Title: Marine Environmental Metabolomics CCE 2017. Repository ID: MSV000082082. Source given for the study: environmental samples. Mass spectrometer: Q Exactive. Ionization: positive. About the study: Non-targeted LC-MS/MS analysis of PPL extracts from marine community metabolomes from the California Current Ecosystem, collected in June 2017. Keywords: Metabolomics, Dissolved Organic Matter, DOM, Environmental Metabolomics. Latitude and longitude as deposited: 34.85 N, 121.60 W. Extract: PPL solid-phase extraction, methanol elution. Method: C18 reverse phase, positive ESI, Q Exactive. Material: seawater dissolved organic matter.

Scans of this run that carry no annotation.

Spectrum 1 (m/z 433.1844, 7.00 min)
strong (>30%): 417.195 417.148 403.130 389.198 371.184 357.171 325.141 311.162 297.146 241.123

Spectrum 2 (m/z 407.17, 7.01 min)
strong (>30%): 407.169
medium (5-30%): 389.202 389.154 375.141 343.189 329.138 283.132 269.118 255.139 241.121

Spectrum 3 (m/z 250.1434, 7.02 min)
strong (>30%): 250.144 190.123
medium (5-30%): 162.128 162.091 134.096 97.065
weak (<5%): 191.130 176.107 172.112 94.065

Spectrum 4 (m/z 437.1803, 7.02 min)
strong (>30%): 437.184
medium (5-30%): 419.162 405.155 359.148 341.139 327.123 313.143 299.128 271.133 239.107

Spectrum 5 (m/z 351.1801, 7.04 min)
strong (>30%): 351.181 333.169 315.159 305.175 291.123 287.164 273.147 273.114 245.117 101.060

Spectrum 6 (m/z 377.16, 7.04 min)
strong (>30%): 377.157
medium (5-30%): 359.186 359.148 331.154 313.180 313.142 299.163 299.128 271.133 225.127

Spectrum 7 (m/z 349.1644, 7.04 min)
strong (>30%): 349.165 331.154 303.158 285.148 271.133 257.154 243.138 229.122
medium (5-30%): 289.144 171.117

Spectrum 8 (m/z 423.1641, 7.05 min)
strong (>30%): 423.161
medium (5-30%): 405.195 391.133 345.170 345.137 327.157 313.141 299.162 285.142 271.132

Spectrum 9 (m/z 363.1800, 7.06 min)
strong (>30%): 363.181 345.170 327.159 317.175 303.159 299.164 285.148 271.167 257.154 243.137

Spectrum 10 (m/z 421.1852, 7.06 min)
strong (>30%): 421.186
medium (5-30%): 403.172 389.160 357.170 343.155 325.143 297.148 283.133 269.118 241.122

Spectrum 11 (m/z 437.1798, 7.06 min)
strong (>30%): 389.159 361.165 343.155 329.138 315.159 301.142 287.128 283.132 269.117 255.138

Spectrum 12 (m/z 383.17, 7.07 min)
strong (>30%): 351.143 333.133 305.138 291.123 287.128 259.133 245.117 227.107 185.097 157.101

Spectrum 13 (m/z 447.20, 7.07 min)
strong (>30%): 447.204
medium (5-30%): 429.190 401.197 383.183 369.171 309.148 281.154 267.137 157.101 119.086

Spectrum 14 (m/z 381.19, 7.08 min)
strong (>30%): 363.179 317.174 303.121 275.127 271.132 257.154 257.117 243.101 215.107 173.096

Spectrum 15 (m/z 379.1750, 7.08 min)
strong (>30%): 379.175 361.165 347.149 333.169 315.159 301.143 283.132 255.138 241.123 213.127

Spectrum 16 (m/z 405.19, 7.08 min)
strong (>30%): 405.192 387.183
medium (5-30%): 369.169 359.186 345.172 341.176 327.160 299.164 281.153 267.139

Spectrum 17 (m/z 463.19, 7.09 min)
strong (>30%): 447.346 445.177 431.174 399.181 385.164 297.148 269.116 123.081 107.086 95.086

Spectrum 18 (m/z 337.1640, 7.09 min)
strong (>30%): 337.164 319.154 301.143 291.159 273.148 259.133 245.154 231.138 231.103 171.117

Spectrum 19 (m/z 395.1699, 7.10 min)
strong (>30%): 395.169 363.143 317.138 299.127 257.117
medium (5-30%): 377.157 345.134 331.153 289.144 271.132

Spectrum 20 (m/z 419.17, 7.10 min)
strong (>30%): 419.168
medium (5-30%): 401.202 401.158 387.141 383.186 313.143 267.138 253.122 197.132 109.065

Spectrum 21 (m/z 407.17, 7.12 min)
strong (>30%): 407.169
medium (5-30%): 389.204 389.151 375.141 371.188 329.175 329.138 301.143 283.132 269.118

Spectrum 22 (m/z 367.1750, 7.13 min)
strong (>30%): 367.175 349.165 331.154 317.138 303.158 289.143 275.128 271.133 243.139 229.123

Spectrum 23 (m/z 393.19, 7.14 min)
strong (>30%): 393.192 375.182 357.170 329.175 315.158 315.122 297.148 269.152 255.138 227.107

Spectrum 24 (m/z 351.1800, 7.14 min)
strong (>30%): 351.180 333.170 315.158 305.174 287.164 273.148 245.153 231.102 203.107 171.117

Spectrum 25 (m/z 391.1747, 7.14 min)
strong (>30%): 391.174 149.023
medium (5-30%): 373.164 359.150 345.169 331.154 327.159 313.143 285.148 267.138

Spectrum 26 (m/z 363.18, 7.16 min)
strong (>30%): 363.181 345.170 327.159 317.174 303.159 299.164 285.148 257.154 225.128
medium (5-30%): 229.122

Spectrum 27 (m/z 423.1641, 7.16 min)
strong (>30%): 423.161
medium (5-30%): 405.195 391.131 387.182 345.169 327.157 313.141 299.163 285.147 267.138

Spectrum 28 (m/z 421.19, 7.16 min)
strong (>30%): 421.186
medium (5-30%): 403.171 389.160 357.170 343.154 315.158 297.147 283.132 269.152 255.138

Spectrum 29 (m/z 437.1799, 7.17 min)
strong (>30%): 437.184
medium (5-30%): 419.163 405.153 359.149 327.160 327.122 313.143 271.133 239.107 229.122

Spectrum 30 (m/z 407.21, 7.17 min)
strong (>30%): 389.202 389.153 375.140 357.133 347.149 329.138 301.143 283.133 269.118 241.123

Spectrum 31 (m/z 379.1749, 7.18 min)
strong (>30%): 379.175 361.165 333.169 329.138 319.117 301.143 283.132 273.148 255.138 241.123

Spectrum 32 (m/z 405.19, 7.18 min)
strong (>30%): 405.192 327.158
medium (5-30%): 387.179 373.123 369.169 359.186 355.154 309.149 299.163 281.154

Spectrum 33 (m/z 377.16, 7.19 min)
strong (>30%): 377.158
medium (5-30%): 359.187 359.147 331.187 331.156 313.179 299.128 271.133 257.117 253.122

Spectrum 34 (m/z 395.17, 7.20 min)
strong (>30%): 395.168 317.138 257.117
medium (5-30%): 377.156 363.144 303.122 299.128 271.133 243.138 229.123

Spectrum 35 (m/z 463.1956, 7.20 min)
strong (>30%): 463.198
medium (5-30%): 447.349 445.180 431.173 385.164 367.153 339.159 325.144 109.065 107.086

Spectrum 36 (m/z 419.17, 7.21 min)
strong (>30%): 419.168
medium (5-30%): 401.201 401.151 387.142 383.186 355.191 341.175 327.160 281.154 225.128

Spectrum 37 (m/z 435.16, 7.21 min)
strong (>30%): 435.157
medium (5-30%): 417.194 403.132 371.187 357.171 357.131 339.159 283.133 269.119 265.123

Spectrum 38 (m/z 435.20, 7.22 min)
strong (>30%): 417.196 403.132 399.179 371.186 357.170 339.159 325.143 311.164 297.148 251.145

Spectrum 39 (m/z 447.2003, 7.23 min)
strong (>30%): 429.188 411.180 383.184 355.191 351.160 341.176 295.169 187.112 171.117 145.101

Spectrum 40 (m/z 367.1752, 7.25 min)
strong (>30%): 367.174 349.165 317.138 303.159 289.143 275.128 271.133 243.138 229.122 187.112

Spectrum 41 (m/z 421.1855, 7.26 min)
strong (>30%): 421.185
medium (5-30%): 403.173 389.161 357.170 343.154 315.159 311.128 297.148 283.132 241.123

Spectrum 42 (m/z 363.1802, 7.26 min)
strong (>30%): 363.181 345.170 327.159 317.175 299.163 285.148 271.169
medium (5-30%): 257.153 229.123 225.128

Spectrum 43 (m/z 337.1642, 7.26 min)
strong (>30%): 337.164 319.154 305.137 291.159 273.149 259.133 245.154 231.138 217.123 203.107

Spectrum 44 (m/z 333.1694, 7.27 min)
strong (>30%): 333.169 315.159 287.164 273.148 269.153 255.139 227.143 213.127
medium (5-30%): 185.133 171.117

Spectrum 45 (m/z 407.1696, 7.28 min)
strong (>30%): 407.169
medium (5-30%): 389.203 389.152 375.144 343.191 329.139 315.159 287.128 269.119 199.112

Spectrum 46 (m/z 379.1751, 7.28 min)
strong (>30%): 379.175 361.165 333.169 329.139 319.154 315.159 301.143 273.149 255.138 241.123

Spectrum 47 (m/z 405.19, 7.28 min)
strong (>30%): 405.191 387.181
medium (5-30%): 373.124 359.187 327.159 313.143 309.148 281.153 267.138 225.128

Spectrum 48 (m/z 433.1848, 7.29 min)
strong (>30%): 415.216 415.166 401.164 387.181 369.170 355.155 327.158 309.149 211.112 145.101

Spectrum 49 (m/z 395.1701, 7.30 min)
strong (>30%): 395.174 377.159 363.143 317.138 257.117 229.122
medium (5-30%): 331.154 299.127 285.112 271.133

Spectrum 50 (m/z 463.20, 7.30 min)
strong (>30%): 463.198
medium (5-30%): 447.347 431.170 385.164 367.154 339.159 293.154 121.101 119.086 109.065

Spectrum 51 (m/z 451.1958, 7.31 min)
strong (>30%): 451.199
medium (5-30%): 447.348 433.187 419.176 373.165 355.152 341.138 327.160 313.142 295.132

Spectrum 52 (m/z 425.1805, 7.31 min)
strong (>30%): 393.156 375.141 365.161 347.150 329.138 305.139 287.128 269.118 255.102 227.107

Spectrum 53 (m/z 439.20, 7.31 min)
strong (>30%): 439.205 407.174 389.160 361.166 343.155 329.139 301.143 283.133 269.117 135.081

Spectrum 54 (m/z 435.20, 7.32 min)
strong (>30%): 435.206 417.195
medium (5-30%): 375.144 371.187 357.170 339.159 325.144 311.127 297.149 265.123

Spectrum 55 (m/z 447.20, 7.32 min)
strong (>30%): 447.205
medium (5-30%): 429.190 415.174 369.171 355.154 323.164 295.134 227.107 199.112 119.086

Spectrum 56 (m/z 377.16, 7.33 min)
strong (>30%): 377.158
medium (5-30%): 359.187 359.148 331.191 317.139 313.180 299.164 299.127 285.148 257.117

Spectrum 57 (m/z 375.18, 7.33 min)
strong (>30%): 375.180 357.171
medium (5-30%): 343.156 329.174 315.159 311.164 297.148 283.132 269.153 255.139

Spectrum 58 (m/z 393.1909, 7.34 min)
strong (>30%): 393.192 375.180 361.165 357.170 343.155 315.159 315.122 297.148 269.153 255.138

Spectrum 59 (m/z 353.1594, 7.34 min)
strong (>30%): 353.158
medium (5-30%): 335.186 335.148 321.131 293.139 275.128 233.117 215.107 187.111 173.096

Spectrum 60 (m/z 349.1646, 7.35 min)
strong (>30%): 349.164 331.154 303.159 289.144 285.148 271.133 243.137 229.122
medium (5-30%): 331.191 257.154
